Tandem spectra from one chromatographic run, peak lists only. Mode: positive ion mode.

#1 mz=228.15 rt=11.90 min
<pre>
[55.0534, 66]
[57.0682, 60]
[67.0518, 63]
[77.0356, 74]
[79.0521, 66]
[81.0680, 45]
[83.0480, 46]
[91.0524, 76]
[91.0564, 41]
[93.0674, 100]
[93.0701, 98]
[95.0825, 42]
[98.9804, 57]
[105.0670, 73]
[119.0864, 45]
[121.0971, 40]
[131.0827, 57]
[155.0667, 42]
</pre>

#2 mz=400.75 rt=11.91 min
<pre>
[72.0775, 19]
[72.0799, 27]
[88.0739, 15]
[164.9168, 25]
[164.9204, 25]
[327.0772, 15]
[354.3335, 29]
[354.3388, 32]
[354.3467, 22]
[372.3433, 75]
[372.3514, 100]
[372.3596, 38]
[373.3544, 30]
[377.2296, 13]
[377.2542, 25]
[377.2596, 19]
[377.2651, 20]
[377.2733, 19]
</pre>

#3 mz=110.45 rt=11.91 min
<pre>
[51.0210, 4]
[55.0523, 8]
[58.0641, 100]
[59.0718, 30]
[62.9274, 24]
[62.9608, 3]
[64.9263, 5]
[65.0372, 6]
[66.0327, 3]
[67.0530, 6]
[70.0621, 3]
[77.0356, 7]
[77.0381, 6]
[79.0521, 5]
[80.9708, 11]
[80.9733, 12]
[91.0524, 4]
[93.0430, 7]
</pre>

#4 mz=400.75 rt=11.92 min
<pre>
[72.0787, 25]
[164.9114, 20]
[164.9186, 52]
[327.0773, 17]
[354.3231, 21]
[354.3283, 27]
[354.3363, 44]
[354.3416, 37]
[372.3407, 64]
[372.3461, 100]
[372.3651, 20]
[373.1999, 17]
[373.3409, 18]
[373.3518, 21]
[377.2570, 27]
[377.2652, 23]
[378.2666, 26]
[383.1750, 16]
</pre>

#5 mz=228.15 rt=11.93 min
<pre>
[55.0534, 89]
[57.0682, 80]
[67.0542, 49]
[77.0356, 59]
[79.0521, 54]
[81.0681, 58]
[91.0524, 100]
[91.0551, 62]
[93.0674, 97]
[93.0701, 87]
[95.0825, 62]
[98.9819, 51]
[105.0641, 40]
[105.0684, 53]
[107.0839, 42]
[111.0406, 48]
[119.0834, 59]
[147.1161, 42]
</pre>

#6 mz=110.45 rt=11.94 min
<pre>
[51.0209, 4]
[51.0229, 3]
[55.0523, 5]
[55.0544, 9]
[58.0640, 100]
[59.0717, 32]
[62.9273, 19]
[62.9596, 4]
[64.9251, 5]
[65.0360, 8]
[66.0327, 3]
[67.0530, 6]
[77.0393, 7]
[79.0520, 5]
[80.9732, 15]
[91.0510, 4]
[91.0537, 4]
[93.0430, 10]
</pre>

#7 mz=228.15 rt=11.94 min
<pre>
[55.0533, 85]
[57.0671, 66]
[58.0640, 56]
[77.0368, 67]
[79.0520, 62]
[81.0680, 51]
[91.0510, 70]
[91.0537, 100]
[93.0673, 96]
[95.0824, 45]
[95.0865, 46]
[105.0669, 52]
[105.0698, 53]
[119.0849, 60]
[121.0615, 54]
[131.0490, 49]
[131.0827, 46]
[133.1011, 53]
</pre>

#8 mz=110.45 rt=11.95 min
<pre>
[51.0209, 4]
[55.0533, 6]
[58.0640, 100]
[59.0707, 22]
[62.9273, 21]
[64.9240, 4]
[64.9263, 4]
[65.0371, 9]
[65.0406, 3]
[66.0315, 3]
[67.0518, 8]
[72.9969, 4]
[77.0368, 7]
[79.0520, 6]
[80.9707, 11]
[91.0524, 5]
[91.0550, 4]
[93.0443, 7]
</pre>

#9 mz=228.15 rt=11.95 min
<pre>
[55.0533, 91]
[57.0661, 47]
[57.0682, 54]
[67.0518, 52]
[77.0356, 82]
[79.0520, 49]
[81.0680, 69]
[91.0524, 81]
[91.0550, 62]
[93.0660, 93]
[93.0687, 100]
[95.0838, 54]
[103.0535, 51]
[105.0684, 73]
[107.0824, 66]
[119.0833, 75]
[133.0994, 61]
[133.1027, 51]
</pre>

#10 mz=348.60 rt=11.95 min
<pre>
[88.0159, 38]
[88.0186, 34]
[88.0212, 32]
[98.9818, 100]
[121.1001, 22]
[164.9131, 22]
[164.9185, 28]
[203.0487, 21]
[203.0527, 25]
[310.3055, 27]
[326.9654, 28]
[327.0771, 34]
[328.3223, 38]
[331.2157, 22]
[336.2370, 28]
[336.2447, 37]
[336.2498, 37]
[336.2575, 38]
</pre>

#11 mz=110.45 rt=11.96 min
<pre>
[51.0219, 5]
[55.0534, 9]
[58.0641, 100]
[59.0718, 28]
[62.9284, 21]
[62.9596, 3]
[64.9251, 5]
[65.0372, 12]
[66.0315, 4]
[67.0530, 9]
[72.9957, 3]
[72.9981, 3]
[77.0356, 8]
[79.0533, 5]
[80.9707, 12]
[91.0511, 4]
[91.0537, 5]
[93.0416, 8]
</pre>

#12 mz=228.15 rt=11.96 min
<pre>
[55.0523, 77]
[57.0682, 52]
[67.0530, 48]
[69.0692, 46]
[77.0356, 82]
[77.0393, 47]
[79.0521, 67]
[91.0511, 71]
[91.0537, 82]
[93.0674, 100]
[93.0701, 75]
[95.0825, 45]
[95.0852, 47]
[105.0655, 55]
[105.0684, 74]
[119.0834, 57]
[133.0963, 50]
[133.0995, 79]
</pre>

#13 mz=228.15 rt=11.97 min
<pre>
[55.0534, 78]
[57.0682, 70]
[67.0530, 69]
[69.0692, 61]
[77.0368, 98]
[79.0508, 70]
[81.0680, 55]
[91.0524, 77]
[93.0674, 87]
[95.0852, 61]
[105.0670, 74]
[105.0698, 70]
[119.0834, 64]
[133.0979, 100]
[133.1011, 74]
[161.0921, 63]
[161.0957, 63]
[161.1295, 57]
</pre>

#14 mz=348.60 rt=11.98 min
<pre>
[58.0608, 17]
[88.0160, 19]
[88.0186, 37]
[88.0212, 30]
[98.9804, 100]
[98.9846, 52]
[164.9168, 18]
[203.0508, 16]
[203.0568, 18]
[210.1043, 18]
[210.1083, 19]
[326.9630, 19]
[327.0747, 26]
[328.3148, 27]
[328.3199, 40]
[328.3275, 18]
[336.2499, 16]
[336.2576, 19]
</pre>

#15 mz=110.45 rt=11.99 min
<pre>
[51.0220, 4]
[55.0524, 9]
[55.0544, 8]
[58.0641, 100]
[59.0718, 30]
[62.9274, 22]
[64.9252, 5]
[65.0338, 3]
[65.0372, 11]
[67.0530, 7]
[69.0436, 4]
[77.0369, 9]
[77.0419, 3]
[79.0534, 7]
[80.9721, 12]
[80.9746, 10]
[91.0538, 6]
[93.0431, 7]
</pre>

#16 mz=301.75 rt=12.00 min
<pre>
[57.0661, 77]
[57.0693, 58]
[70.0622, 55]
[88.0714, 74]
[88.0753, 79]
[95.0812, 42]
[105.0671, 49]
[106.0825, 52]
[106.0854, 73]
[121.0987, 48]
[131.0845, 47]
[157.1013, 53]
[159.1153, 43]
[164.9133, 67]
[164.9187, 98]
[164.9241, 92]
[164.9296, 45]
[284.2942, 100]
</pre>

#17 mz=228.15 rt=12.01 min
<pre>
[55.0534, 76]
[57.0682, 38]
[77.0381, 55]
[79.0533, 43]
[81.0668, 49]
[91.0524, 82]
[93.0674, 93]
[105.0655, 45]
[105.0684, 56]
[119.0803, 48]
[119.0834, 84]
[131.0844, 40]
[133.0995, 100]
[161.0975, 74]
[161.1295, 60]
[161.1349, 39]
[165.0520, 38]
[165.0556, 46]
</pre>

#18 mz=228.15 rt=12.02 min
<pre>
[55.0523, 100]
[57.0682, 58]
[67.0518, 63]
[69.0669, 60]
[69.0692, 77]
[77.0356, 66]
[77.0393, 84]
[79.0533, 61]
[91.0524, 87]
[93.0687, 86]
[95.0838, 84]
[98.9818, 58]
[105.0670, 82]
[119.0834, 78]
[133.0995, 90]
[161.0921, 69]
[161.0957, 60]
[161.1313, 81]
</pre>

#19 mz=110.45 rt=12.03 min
<pre>
[51.0209, 4]
[55.0534, 10]
[55.0554, 4]
[58.0641, 100]
[59.0718, 31]
[62.9284, 21]
[64.9251, 6]
[64.9274, 4]
[65.0372, 8]
[66.0315, 4]
[67.0530, 7]
[77.0381, 8]
[79.0521, 7]
[80.9707, 9]
[80.9733, 9]
[91.0537, 7]
[93.0430, 8]
[103.9533, 4]
</pre>

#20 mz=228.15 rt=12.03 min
<pre>
[55.0513, 82]
[57.0682, 44]
[69.0692, 47]
[77.0381, 60]
[79.0521, 62]
[79.0546, 53]
[81.0693, 55]
[91.0524, 81]
[93.0674, 100]
[95.0852, 46]
[105.0655, 50]
[105.0684, 62]
[119.0788, 44]
[119.0818, 71]
[121.0631, 73]
[133.0995, 81]
[161.0939, 56]
[161.1295, 52]
</pre>

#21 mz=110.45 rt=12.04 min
<pre>
[51.0219, 3]
[55.0513, 5]
[55.0534, 5]
[55.0554, 4]
[58.0641, 100]
[59.0718, 22]
[62.9273, 21]
[64.9251, 4]
[65.0372, 6]
[66.0327, 4]
[67.0530, 6]
[69.0424, 3]
[77.0368, 7]
[79.0521, 7]
[80.9720, 13]
[91.0524, 7]
[93.0430, 8]
[103.9533, 3]
</pre>

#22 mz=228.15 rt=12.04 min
<pre>
[55.0513, 61]
[55.0534, 44]
[55.0554, 40]
[77.0344, 43]
[77.0368, 52]
[79.0521, 62]
[81.0693, 56]
[91.0510, 84]
[91.0537, 65]
[93.0687, 100]
[93.0741, 39]
[95.0825, 46]
[105.0684, 59]
[107.0824, 41]
[119.0818, 47]
[119.0849, 50]
[133.0995, 66]
[161.1295, 47]
</pre>

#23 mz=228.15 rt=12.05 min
<pre>
[55.0534, 83]
[58.0641, 44]
[67.0518, 55]
[69.0681, 63]
[77.0369, 84]
[77.0393, 59]
[79.0521, 53]
[91.0511, 100]
[91.0524, 100]
[93.0674, 89]
[95.0825, 50]
[105.0698, 66]
[119.0849, 66]
[121.0631, 50]
[129.0671, 42]
[133.0995, 79]
[147.1127, 44]
[165.0520, 45]
</pre>

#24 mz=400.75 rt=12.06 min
<pre>
[88.0726, 18]
[164.9132, 26]
[164.9168, 29]
[164.9204, 48]
[164.9258, 19]
[327.0722, 18]
[327.0773, 18]
[354.3309, 45]
[354.3388, 60]
[354.3441, 26]
[372.3298, 18]
[372.3460, 100]
[372.3542, 81]
[373.3409, 24]
[373.3544, 34]
[388.3336, 19]
[388.3419, 27]
[388.3502, 22]
</pre>

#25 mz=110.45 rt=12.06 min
<pre>
[55.0534, 10]
[58.0641, 100]
[59.0718, 26]
[62.9273, 26]
[62.9608, 4]
[64.9251, 5]
[64.9274, 5]
[65.0360, 7]
[65.0383, 7]
[67.0518, 10]
[77.0356, 7]
[79.0496, 4]
[79.0533, 5]
[80.9720, 12]
[80.9745, 8]
[91.0524, 9]
[91.0551, 6]
[93.0430, 7]
</pre>

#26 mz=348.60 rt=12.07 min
<pre>
[73.0449, 27]
[81.0693, 29]
[98.9790, 81]
[98.9832, 100]
[98.9860, 45]
[145.1019, 27]
[164.9186, 61]
[164.9240, 32]
[164.9330, 24]
[203.0528, 41]
[203.0568, 26]
[268.2609, 28]
[327.0722, 68]
[327.0773, 46]
[327.0823, 33]
[329.2159, 23]
[329.2286, 39]
[330.2712, 28]
</pre>

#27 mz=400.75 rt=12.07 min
<pre>
[88.0726, 10]
[106.0824, 14]
[164.9150, 22]
[164.9186, 20]
[164.9240, 18]
[327.0773, 16]
[354.3335, 60]
[354.3415, 34]
[355.3331, 12]
[355.3410, 11]
[372.3244, 13]
[372.3298, 30]
[372.3460, 100]
[373.3327, 11]
[373.3436, 33]
[373.3490, 35]
[373.3544, 24]
[373.3598, 15]
</pre>

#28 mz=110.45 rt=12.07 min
<pre>
[51.0230, 4]
[55.0524, 9]
[58.0641, 100]
[59.0664, 5]
[59.0718, 28]
[62.9285, 26]
[62.9619, 5]
[64.9252, 6]
[65.0372, 8]
[67.0542, 6]
[77.0394, 10]
[79.0534, 6]
[80.9695, 7]
[80.9721, 14]
[91.0538, 11]
[93.0404, 8]
[93.0431, 8]
[98.9805, 4]
</pre>

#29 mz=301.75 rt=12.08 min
<pre>
[57.0693, 45]
[70.0633, 49]
[70.0657, 40]
[71.0846, 18]
[85.0997, 12]
[88.0740, 100]
[102.0897, 32]
[102.0940, 14]
[106.0854, 69]
[106.0883, 43]
[131.0829, 13]
[164.9169, 14]
[258.2803, 17]
[284.2918, 79]
[284.2965, 80]
[285.2915, 15]
[285.2962, 17]
[285.3010, 16]
</pre>

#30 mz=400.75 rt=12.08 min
<pre>
[164.9169, 7]
[164.9205, 11]
[164.9241, 9]
[327.0851, 5]
[354.3311, 37]
[354.3391, 41]
[354.3470, 22]
[354.3549, 8]
[355.3228, 5]
[355.3280, 7]
[355.3413, 16]
[372.3436, 98]
[372.3490, 100]
[373.3438, 16]
[373.3519, 30]
[374.3562, 6]
[381.2404, 5]
[385.2307, 5]
</pre>

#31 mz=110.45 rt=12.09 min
<pre>
[51.0220, 4]
[55.0534, 8]
[58.0641, 100]
[59.0718, 24]
[62.9274, 24]
[62.9619, 3]
[64.9263, 7]
[65.0361, 9]
[65.0384, 8]
[66.0304, 3]
[66.0339, 3]
[67.0530, 8]
[77.0369, 9]
[79.0521, 7]
[80.9721, 14]
[91.0511, 7]
[91.0538, 8]
[93.0431, 7]
</pre>

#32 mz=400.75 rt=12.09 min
<pre>
[71.0846, 3]
[88.0727, 6]
[88.0753, 5]
[106.0810, 4]
[106.0839, 5]
[164.9169, 5]
[164.9205, 4]
[354.3206, 10]
[354.3338, 35]
[354.3391, 44]
[355.3360, 9]
[355.3466, 6]
[372.3463, 100]
[372.3517, 87]
[373.3465, 21]
[373.3519, 29]
[374.3454, 5]
[374.3535, 4]
</pre>

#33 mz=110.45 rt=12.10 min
<pre>
[51.0219, 5]
[55.0534, 10]
[58.0641, 100]
[59.0707, 22]
[62.9273, 27]
[64.9240, 7]
[65.0372, 11]
[66.0338, 4]
[67.0518, 7]
[67.0541, 6]
[77.0368, 6]
[79.0508, 6]
[79.0533, 5]
[80.9720, 15]
[91.0510, 6]
[91.0551, 5]
[93.0430, 7]
[103.9519, 4]
</pre>

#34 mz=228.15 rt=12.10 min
<pre>
[55.0513, 54]
[55.0534, 57]
[57.0682, 55]
[67.0541, 54]
[77.0381, 91]
[79.0496, 59]
[79.0521, 64]
[81.0680, 68]
[91.0537, 100]
[93.0646, 59]
[93.0674, 95]
[95.0852, 43]
[105.0669, 55]
[105.0698, 55]
[107.0838, 45]
[119.0849, 89]
[145.1002, 45]
[155.0667, 44]
</pre>

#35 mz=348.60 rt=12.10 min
<pre>
[70.0633, 34]
[88.0739, 53]
[98.9832, 100]
[102.0868, 34]
[102.0896, 34]
[106.0853, 38]
[164.9186, 48]
[164.9222, 50]
[164.9258, 62]
[203.0508, 68]
[310.3105, 47]
[327.0645, 41]
[327.0721, 65]
[327.0772, 47]
[327.0848, 34]
[327.9613, 35]
[329.2286, 50]
[330.2763, 38]
</pre>

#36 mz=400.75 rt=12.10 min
<pre>
[88.0739, 5]
[102.0868, 4]
[102.0896, 4]
[106.0853, 5]
[164.9204, 3]
[310.3130, 3]
[354.3361, 34]
[354.3546, 6]
[355.3304, 5]
[355.3383, 10]
[355.3463, 5]
[372.3460, 100]
[372.3704, 4]
[373.3354, 5]
[373.3516, 23]
[373.3598, 10]
[373.3652, 6]
[374.3532, 3]
</pre>

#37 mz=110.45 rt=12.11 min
<pre>
[51.0209, 5]
[55.0523, 8]
[55.0554, 5]
[58.0641, 100]
[59.0718, 25]
[62.9284, 22]
[62.9619, 4]
[64.9263, 6]
[65.0360, 8]
[66.0327, 5]
[67.0530, 7]
[77.0356, 8]
[77.0418, 3]
[79.0521, 5]
[80.9720, 13]
[91.0524, 7]
[91.0551, 7]
[93.0416, 8]
</pre>

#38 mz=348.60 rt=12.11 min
<pre>
[57.0682, 34]
[88.0739, 100]
[98.9804, 61]
[98.9832, 59]
[102.0910, 54]
[106.0810, 48]
[106.0853, 66]
[106.0882, 42]
[164.9150, 36]
[164.9186, 75]
[164.9240, 37]
[203.0468, 56]
[203.0528, 34]
[310.3080, 66]
[310.3130, 52]
[326.9604, 33]
[329.2260, 44]
[330.2763, 40]
</pre>

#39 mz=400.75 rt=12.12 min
<pre>
[88.0700, 2]
[88.0752, 5]
[102.0882, 3]
[106.0838, 5]
[164.9204, 2]
[310.3056, 2]
[310.3155, 3]
[327.0823, 2]
[354.3361, 39]
[354.3414, 40]
[355.3357, 9]
[355.3489, 7]
[372.3460, 100]
[373.3489, 22]
[373.3571, 16]
[374.3451, 2]
[374.3532, 3]
[374.3614, 3]
</pre>

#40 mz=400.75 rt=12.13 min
<pre>
[57.0671, 2]
[70.0644, 1]
[71.0822, 1]
[85.0996, 1]
[88.0752, 4]
[95.0838, 1]
[102.0896, 3]
[106.0853, 3]
[164.9167, 2]
[310.3080, 2]
[328.3147, 1]
[354.3387, 33]
[355.3409, 7]
[356.3445, 1]
[372.3459, 100]
[373.3515, 17]
[374.3531, 2]
[394.3289, 1]
</pre>

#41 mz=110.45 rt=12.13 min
<pre>
[51.0219, 3]
[51.0239, 3]
[55.0523, 7]
[58.0640, 100]
[59.0717, 27]
[62.9273, 23]
[64.9240, 5]
[64.9263, 5]
[65.0360, 8]
[66.0327, 4]
[67.0518, 6]
[77.0368, 7]
[79.0520, 7]
[79.0545, 4]
[80.9720, 11]
[91.0524, 5]
[93.0416, 7]
[93.0443, 6]
</pre>

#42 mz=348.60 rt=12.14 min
<pre>
[88.0726, 74]
[88.0752, 100]
[98.9790, 59]
[98.9832, 66]
[102.0882, 73]
[106.0838, 66]
[164.9167, 62]
[164.9203, 67]
[164.9240, 61]
[203.0507, 54]
[310.3030, 46]
[310.3129, 59]
[310.3178, 51]
[327.0695, 66]
[327.0771, 61]
[329.2259, 70]
[329.2310, 56]
[330.2762, 46]
</pre>

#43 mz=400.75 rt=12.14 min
<pre>
[57.0682, 2]
[70.0633, 2]
[88.0739, 5]
[102.0896, 2]
[106.0853, 3]
[164.9167, 3]
[164.9203, 2]
[310.3005, 2]
[310.3055, 2]
[354.3307, 23]
[354.3387, 29]
[355.3435, 8]
[372.3486, 100]
[373.3461, 17]
[373.3515, 18]
[373.3570, 12]
[373.3678, 3]
[374.3531, 3]
</pre>

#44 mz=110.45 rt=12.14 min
<pre>
[51.0219, 4]
[55.0534, 8]
[58.0641, 100]
[59.0718, 27]
[62.9285, 26]
[62.9596, 3]
[64.9251, 5]
[65.0360, 7]
[66.0327, 4]
[67.0530, 6]
[69.0424, 3]
[69.0447, 4]
[77.0381, 6]
[79.0508, 6]
[79.0546, 5]
[80.9720, 9]
[91.0524, 5]
[93.0430, 8]
</pre>

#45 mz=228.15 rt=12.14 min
<pre>
[55.0544, 93]
[67.0530, 54]
[69.0681, 51]
[77.0356, 77]
[79.0533, 60]
[81.0680, 94]
[91.0524, 91]
[91.0551, 58]
[93.0687, 100]
[95.0839, 71]
[95.0866, 54]
[105.0655, 61]
[105.0713, 56]
[119.0819, 59]
[119.0849, 69]
[121.0616, 49]
[133.0979, 53]
[133.1011, 45]
</pre>

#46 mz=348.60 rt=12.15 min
<pre>
[71.0846, 47]
[88.0726, 85]
[88.0753, 78]
[98.9818, 100]
[102.0896, 70]
[102.0925, 53]
[106.0824, 58]
[106.0853, 81]
[109.0994, 49]
[164.9186, 54]
[164.9222, 45]
[203.0548, 58]
[203.0588, 45]
[310.3081, 61]
[327.0823, 56]
[328.0783, 55]
[329.2286, 55]
[331.2082, 53]
</pre>

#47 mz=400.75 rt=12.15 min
<pre>
[70.0621, 2]
[88.0726, 5]
[88.0753, 4]
[106.0839, 3]
[106.0868, 3]
[164.9186, 3]
[164.9222, 3]
[310.3056, 3]
[310.3130, 3]
[354.3362, 36]
[355.3278, 3]
[355.3384, 9]
[355.3490, 6]
[372.3488, 100]
[373.3517, 19]
[373.3680, 5]
[374.3478, 3]
[374.3560, 3]
</pre>

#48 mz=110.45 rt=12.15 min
<pre>
[51.0219, 5]
[55.0534, 8]
[58.0641, 100]
[59.0718, 29]
[62.9273, 25]
[64.9240, 6]
[64.9274, 5]
[65.0372, 7]
[67.0518, 6]
[69.0436, 4]
[77.0356, 7]
[79.0521, 7]
[80.9720, 10]
[80.9745, 6]
[91.0524, 9]
[93.0430, 7]
[93.0457, 5]
[103.9533, 3]
</pre>

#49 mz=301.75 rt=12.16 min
<pre>
[57.0693, 82]
[59.0480, 55]
[69.0681, 55]
[70.0645, 58]
[88.0726, 55]
[105.0670, 55]
[106.0868, 55]
[107.0810, 55]
[119.0834, 67]
[121.0647, 100]
[121.0971, 55]
[164.9150, 70]
[164.9204, 72]
[164.9258, 57]
[165.0466, 72]
[165.0520, 62]
[199.1054, 57]
[199.1193, 57]
</pre>

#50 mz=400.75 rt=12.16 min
<pre>
[88.0739, 4]
[102.0896, 3]
[106.0810, 3]
[106.0839, 3]
[164.9150, 3]
[164.9204, 3]
[310.3056, 3]
[354.3362, 39]
[354.3468, 19]
[354.3521, 7]
[355.3305, 5]
[355.3358, 10]
[355.3411, 8]
[372.3460, 100]
[373.3490, 23]
[373.3598, 12]
[374.3451, 3]
[374.3533, 5]
</pre>

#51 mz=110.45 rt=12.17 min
<pre>
[51.0229, 3]
[55.0512, 8]
[55.0554, 5]
[58.0640, 100]
[59.0707, 28]
[62.9284, 25]
[64.9274, 6]
[65.0371, 9]
[66.0338, 5]
[67.0530, 8]
[69.0680, 3]
[77.0368, 8]
[77.0393, 7]
[79.0520, 5]
[80.9732, 10]
[91.0510, 9]
[93.0443, 9]
[103.9533, 3]
</pre>

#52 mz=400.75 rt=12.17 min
<pre>
[88.0739, 6]
[106.0824, 5]
[164.9149, 4]
[164.9203, 5]
[310.3055, 4]
[354.3360, 34]
[354.3439, 20]
[355.3329, 8]
[355.3382, 10]
[355.3435, 8]
[355.3514, 4]
[372.3214, 4]
[372.3485, 100]
[373.3461, 16]
[373.3515, 21]
[373.3678, 4]
[374.3558, 4]
[385.1283, 4]
</pre>

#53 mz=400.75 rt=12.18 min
<pre>
[57.0682, 6]
[88.0739, 8]
[106.0838, 7]
[164.9149, 7]
[164.9185, 11]
[164.9221, 11]
[164.9275, 5]
[306.8531, 5]
[310.3104, 5]
[354.3386, 42]
[355.3355, 12]
[355.3461, 7]
[372.3323, 20]
[372.3431, 84]
[372.3485, 100]
[373.3434, 17]
[373.3488, 22]
[373.3542, 26]
</pre>

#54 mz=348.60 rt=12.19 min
<pre>
[73.0473, 32]
[81.0681, 55]
[98.9805, 100]
[98.9846, 83]
[164.9186, 43]
[164.9222, 31]
[187.1097, 26]
[203.0468, 29]
[203.0528, 27]
[210.1043, 33]
[326.9605, 36]
[327.0672, 61]
[327.0824, 45]
[329.2185, 29]
[335.2160, 26]
[336.2475, 27]
[343.1868, 25]
[346.3303, 27]
</pre>

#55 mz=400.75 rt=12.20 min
<pre>
[88.0726, 6]
[95.0825, 8]
[102.0882, 6]
[106.0868, 7]
[164.9204, 19]
[327.0773, 11]
[354.3151, 13]
[354.3362, 34]
[355.3385, 19]
[372.2459, 8]
[372.3217, 7]
[372.3434, 100]
[373.2026, 7]
[373.3491, 31]
[374.3479, 7]
[385.1341, 11]
[385.1589, 7]
[389.2083, 7]
</pre>

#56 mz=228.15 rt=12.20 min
<pre>
[55.0534, 68]
[67.0519, 61]
[69.0669, 69]
[77.0356, 62]
[79.0533, 52]
[81.0668, 58]
[91.0524, 72]
[93.0674, 100]
[95.0839, 77]
[105.0684, 68]
[107.0839, 53]
[119.0819, 76]
[119.0849, 72]
[121.0987, 91]
[133.0979, 85]
[147.1144, 52]
[189.1584, 55]
[189.1622, 58]
</pre>

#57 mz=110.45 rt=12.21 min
<pre>
[51.0220, 5]
[55.0534, 10]
[58.0641, 100]
[59.0718, 25]
[62.9274, 23]
[62.9619, 4]
[64.9252, 8]
[65.0361, 9]
[66.0316, 4]
[66.0338, 4]
[67.0519, 7]
[77.0369, 11]
[79.0521, 6]
[79.0546, 7]
[80.9733, 12]
[91.0511, 11]
[93.0430, 10]
[93.0484, 4]
</pre>

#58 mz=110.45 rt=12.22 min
<pre>
[51.0220, 5]
[53.0369, 4]
[55.0523, 8]
[58.0641, 100]
[59.0718, 26]
[62.9285, 23]
[62.9329, 4]
[64.9252, 7]
[64.9274, 5]
[65.0372, 8]
[66.0316, 4]
[67.0530, 9]
[77.0356, 7]
[77.0381, 8]
[79.0521, 7]
[80.9720, 11]
[91.0538, 8]
[93.0430, 9]
</pre>

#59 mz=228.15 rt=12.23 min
<pre>
[55.0534, 98]
[67.0530, 64]
[69.0681, 74]
[77.0381, 72]
[79.0521, 68]
[91.0511, 61]
[91.0538, 78]
[93.0687, 100]
[95.0825, 62]
[95.0852, 54]
[105.0670, 100]
[105.0713, 49]
[109.0994, 58]
[119.0834, 99]
[121.0971, 61]
[121.1002, 61]
[133.0995, 81]
[147.1161, 51]
</pre>

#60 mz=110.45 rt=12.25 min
<pre>
[51.0219, 3]
[53.0379, 4]
[55.0502, 4]
[55.0534, 6]
[58.0641, 100]
[59.0718, 26]
[62.9285, 23]
[64.9251, 6]
[65.0372, 11]
[66.0327, 4]
[67.0518, 7]
[67.0541, 4]
[77.0369, 8]
[79.0521, 4]
[80.9720, 12]
[91.0524, 6]
[93.0430, 9]
[103.9533, 3]
</pre>

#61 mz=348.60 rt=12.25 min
<pre>
[98.9832, 100]
[98.9874, 29]
[107.0839, 15]
[119.0803, 17]
[119.0834, 22]
[131.0827, 15]
[164.9168, 25]
[164.9222, 22]
[164.9276, 16]
[164.9312, 17]
[203.0528, 15]
[327.0722, 21]
[327.0772, 22]
[327.0849, 22]
[328.3148, 39]
[328.3199, 19]
[336.2499, 32]
[336.2551, 21]
</pre>

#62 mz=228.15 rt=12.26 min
<pre>
[55.0533, 77]
[57.0692, 64]
[69.0680, 42]
[77.0368, 92]
[79.0520, 94]
[91.0510, 80]
[93.0687, 100]
[95.0852, 45]
[105.0684, 74]
[105.0712, 44]
[107.0475, 52]
[107.0838, 44]
[119.0818, 52]
[119.0849, 59]
[121.0631, 45]
[121.0955, 40]
[121.1001, 59]
[133.0995, 63]
</pre>

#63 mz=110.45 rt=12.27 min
<pre>
[51.0219, 6]
[55.0523, 8]
[58.0640, 100]
[59.0728, 28]
[62.9273, 27]
[62.9307, 11]
[64.9251, 7]
[65.0360, 6]
[65.0383, 6]
[66.0315, 3]
[67.0530, 7]
[69.0424, 3]
[77.0368, 9]
[79.0533, 5]
[80.9707, 8]
[80.9732, 10]
[91.0524, 6]
[93.0430, 8]
</pre>

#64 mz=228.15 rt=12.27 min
<pre>
[55.0533, 66]
[57.0692, 56]
[77.0356, 71]
[77.0381, 69]
[79.0545, 67]
[81.0680, 47]
[91.0510, 69]
[91.0551, 75]
[93.0687, 100]
[95.0824, 39]
[95.0852, 38]
[105.0655, 47]
[105.0684, 46]
[119.0818, 68]
[119.0849, 55]
[133.0978, 44]
[133.1011, 43]
[145.1019, 39]
</pre>

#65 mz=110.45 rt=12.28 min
<pre>
[51.0209, 4]
[55.0523, 9]
[58.0640, 100]
[59.0717, 32]
[62.9284, 22]
[64.9262, 6]
[65.0383, 6]
[66.0315, 5]
[67.0507, 4]
[67.0530, 6]
[69.0447, 4]
[77.0368, 8]
[79.0520, 4]
[79.0545, 4]
[80.9720, 9]
[91.0524, 4]
[93.0416, 7]
[93.0443, 7]
</pre>

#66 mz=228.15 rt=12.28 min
<pre>
[55.0513, 70]
[55.0533, 100]
[57.0692, 62]
[67.0518, 45]
[69.0680, 58]
[77.0381, 67]
[79.0508, 64]
[79.0533, 52]
[81.0680, 54]
[91.0510, 77]
[91.0537, 89]
[93.0687, 87]
[98.9832, 57]
[105.0655, 45]
[105.0698, 63]
[107.0867, 45]
[119.0818, 62]
[119.0864, 60]
</pre>

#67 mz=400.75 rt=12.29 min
<pre>
[164.9185, 100]
[164.9221, 67]
[164.9275, 41]
[327.0847, 22]
[340.3189, 21]
[354.3281, 20]
[354.3360, 31]
[354.3413, 27]
[372.3350, 33]
[372.3458, 52]
[373.3434, 25]
[373.3542, 21]
[383.1830, 18]
[383.2270, 19]
[388.3334, 40]
[388.3389, 29]
[388.3472, 26]
[388.3555, 21]
</pre>

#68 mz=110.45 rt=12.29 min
<pre>
[51.0229, 3]
[55.0523, 9]
[58.0640, 100]
[59.0707, 28]
[62.9273, 23]
[62.9596, 3]
[62.9618, 4]
[64.9262, 6]
[65.0371, 8]
[66.0326, 4]
[67.0530, 8]
[77.0368, 9]
[79.0520, 6]
[79.0545, 6]
[80.9720, 11]
[91.0537, 5]
[93.0416, 8]
[93.0457, 6]
</pre>

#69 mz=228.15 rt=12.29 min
<pre>
[55.0523, 78]
[57.0692, 76]
[57.0714, 49]
[58.0640, 47]
[77.0381, 88]
[79.0508, 52]
[79.0533, 66]
[81.0705, 46]
[91.0510, 98]
[93.0687, 100]
[95.0811, 47]
[95.0852, 51]
[105.0698, 52]
[107.0460, 42]
[107.0489, 55]
[119.0849, 62]
[121.0646, 46]
[215.1252, 43]
</pre>

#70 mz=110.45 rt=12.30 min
<pre>
[51.0219, 4]
[55.0533, 8]
[58.0640, 100]
[59.0718, 31]
[62.9273, 25]
[64.9263, 6]
[65.0360, 7]
[66.0315, 4]
[67.0507, 6]
[67.0530, 9]
[69.0424, 4]
[77.0368, 7]
[77.0393, 5]
[79.0520, 6]
[79.0546, 4]
[80.9720, 13]
[91.0537, 6]
[93.0430, 8]
</pre>

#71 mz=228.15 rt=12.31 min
<pre>
[55.0523, 67]
[58.0640, 43]
[67.0530, 59]
[69.0680, 46]
[77.0381, 85]
[79.0533, 77]
[81.0680, 57]
[91.0510, 87]
[93.0673, 88]
[93.0700, 100]
[95.0852, 49]
[98.9818, 50]
[105.0684, 59]
[107.0461, 47]
[119.0818, 57]
[119.0864, 85]
[121.0615, 45]
[129.0686, 45]
</pre>

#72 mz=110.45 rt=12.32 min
<pre>
[51.0199, 3]
[55.0523, 8]
[58.0640, 100]
[59.0718, 29]
[62.9273, 26]
[64.9251, 7]
[65.0360, 7]
[66.0327, 5]
[67.0507, 5]
[67.0541, 6]
[77.0368, 9]
[79.0508, 5]
[79.0533, 5]
[80.9732, 10]
[91.0510, 6]
[91.0537, 5]
[93.0443, 8]
[103.9533, 3]
</pre>

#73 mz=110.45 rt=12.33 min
<pre>
[51.0200, 3]
[51.0220, 4]
[55.0534, 7]
[55.0555, 4]
[58.0641, 100]
[59.0718, 21]
[62.9274, 20]
[64.9263, 5]
[65.0372, 8]
[66.0316, 3]
[67.0530, 5]
[69.0424, 3]
[77.0357, 6]
[79.0521, 4]
[79.0546, 4]
[80.9720, 10]
[91.0524, 4]
[93.0430, 7]
</pre>

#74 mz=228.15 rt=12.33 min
<pre>
[55.0523, 69]
[57.0682, 37]
[67.0542, 37]
[77.0357, 55]
[77.0381, 69]
[79.0521, 46]
[79.0546, 63]
[83.0505, 34]
[91.0524, 62]
[93.0674, 100]
[95.0839, 48]
[105.0670, 55]
[105.0699, 61]
[107.0447, 33]
[107.0505, 38]
[119.0834, 44]
[133.0995, 39]
[145.0614, 39]
</pre>

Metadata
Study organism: Water
Study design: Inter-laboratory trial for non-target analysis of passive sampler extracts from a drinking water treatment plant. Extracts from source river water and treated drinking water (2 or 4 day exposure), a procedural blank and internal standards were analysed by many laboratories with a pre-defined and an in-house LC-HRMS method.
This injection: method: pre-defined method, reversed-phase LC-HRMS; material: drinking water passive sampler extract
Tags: Network
Repository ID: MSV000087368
